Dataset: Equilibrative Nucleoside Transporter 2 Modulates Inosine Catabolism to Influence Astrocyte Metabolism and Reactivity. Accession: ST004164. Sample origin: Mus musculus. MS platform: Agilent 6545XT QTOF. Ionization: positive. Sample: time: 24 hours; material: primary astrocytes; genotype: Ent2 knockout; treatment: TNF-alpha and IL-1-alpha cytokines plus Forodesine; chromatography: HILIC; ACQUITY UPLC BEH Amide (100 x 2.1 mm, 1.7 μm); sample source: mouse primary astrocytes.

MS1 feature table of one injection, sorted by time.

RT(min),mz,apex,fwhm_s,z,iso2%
5.91,115.076,5.4e2,143,-,-
5.91,136.931,3.9e2,7,-,-
5.92,583.912,7.1e2,8,-,-
5.92,182.081,4.9e2,15,-,-
5.92,1052.948,4.5e2,4,-,-
5.92,551.963,6.2e2,8,-,-
5.92,121.101,5.6e2,188,-,-
5.92,730.181,3.7e2,3,-,-
5.93,101.060,4.8e2,159,-,-
5.94,546.959,6.0e2,7,-,-
5.94,109.101,4.6e2,35,-,-
5.94,547.957,3.8e2,5,-,-
5.95,567.938,1.3e3,9,-,-
5.95,107.086,3.2e2,11,-,-
5.95,183.101,3.1e2,4,-,-
5.96,111.080,5.0e2,26,-,-
5.96,123.117,3.2e2,7,-,-
5.96,155.069,3.2e2,11,-,-
5.97,605.894,2.6e2,4,-,-
5.97,427.376,2.7e2,5,-,-
5.99,93.070,8.0e2,75,-,-
6.00,109.051,5.8e2,9,-,-
6.01,139.051,4.6e2,12,-,-
6.02,438.117,1.1e3,3,-,-
6.02,437.302,3.2e2,5,-,-
6.02,123.055,2.9e2,7,-,-
6.03,152.057,6.3e2,4,-,-
6.03,560.284,5.8e2,5,-,-
6.03,867.330,4.6e2,2,-,-
6.04,444.030,1.3e3,4,-,-
6.04,434.169,1.0e3,3,-,-
6.04,481.987,4.8e2,3,-,-
6.04,153.091,4.5e2,21,-,-
6.04,503.967,2.4e2,3,-,-
6.05,734.864,8.1e2,3,2,-
6.05,979.148,5.0e2,2,3,-
6.05,103.086,3.8e2,13,-,-
6.06,734.612,5.5e2,2,2,-
6.06,130.159,2.7e2,3,-,-
6.07,196.877,5.8e2,9,-,-
6.07,399.142,3.7e2,7,-,-
6.07,261.174,3.5e2,8,-,-
6.07,212.851,3.0e2,8,-,-
6.08,203.223,2.4e2,2,-,-
6.09,98.976,1.2e3,2,-,-
6.09,110.071,9.2e2,12,-,-
6.09,176.876,3.7e2,2,-,-
6.10,112.112,1.4e3,5,-,-
6.10,180.904,5.3e2,7,-,-
6.10,112.087,4.9e2,13,-,-
6.10,127.075,4.1e2,45,-,-
6.10,98.060,3.9e2,15,-,-
6.10,125.071,3.6e2,21,-,-
6.10,429.239,3.3e2,6,-,-
6.11,160.901,5.6e2,9,-,-
6.11,133.097,4.2e2,3,-,-
6.11,73.085,3.7e2,7,-,-
6.12,70.065,1.2e3,13,-,-
6.12,114.102,7.2e2,5,-,-
6.12,115.087,4.4e2,12,-,-
6.12,131.129,4.0e2,2,-,-
6.12,128.070,5.2e2,36,-,-
6.12,132.076,4.6e2,21,-,-
6.12,640.043,4.1e2,2,-,-
6.12,99.099,2.4e2,5,-,-
6.13,556.136,8.1e2,2,-,-
6.13,55.054,4.8e2,28,-,-
6.13,366.216,3.6e2,5,-,-
6.13,544.910,3.6e2,3,-,-
6.14,258.110,1.2e3,7,-,-
6.14,98.983,1.1e3,6,-,-
6.14,522.929,9.9e2,7,-,-
6.14,506.954,9.1e2,7,-,-
6.14,137.096,3.8e2,11,-,-
6.15,84.045,9.5e2,6,-,-
6.15,307.083,6.8e2,6,-,-
6.15,87.100,3.9e2,6,-,-
6.16,109.064,3.9e2,4,-,-
6.17,744.080,1.5e3,4,-,-
6.17,1097.122,6.5e2,3,-,-
6.17,130.050,5.2e2,5,-,-
6.17,669.076,4.0e2,3,-,-
6.17,550.125,3.9e2,2,-,-
6.18,484.115,6.4e2,5,-,-
6.18,936.470,3.2e2,3,-,-
6.20,673.094,8.0e2,7,-,-
6.20,657.120,4.3e2,6,-,-
6.21,482.270,4.9e2,7,-,-
6.22,375.097,6.6e2,9,-,-
6.22,144.113,5.6e2,6,-,-
6.22,177.125,2.4e2,5,-,-
6.22,544.911,3.6e2,3,-,-
6.23,359.123,2.6e2,5,-,-
6.24,124.086,2.9e2,3,-,-
6.25,90.935,5.3e2,16,-,-
6.27,79.054,3.7e2,24,-,-
6.27,103.955,1.0e3,21,-,-
6.27,190.138,3.8e2,6,-,-
6.27,129.102,2.9e2,4,-,-
6.28,263.134,4.3e2,7,-,-
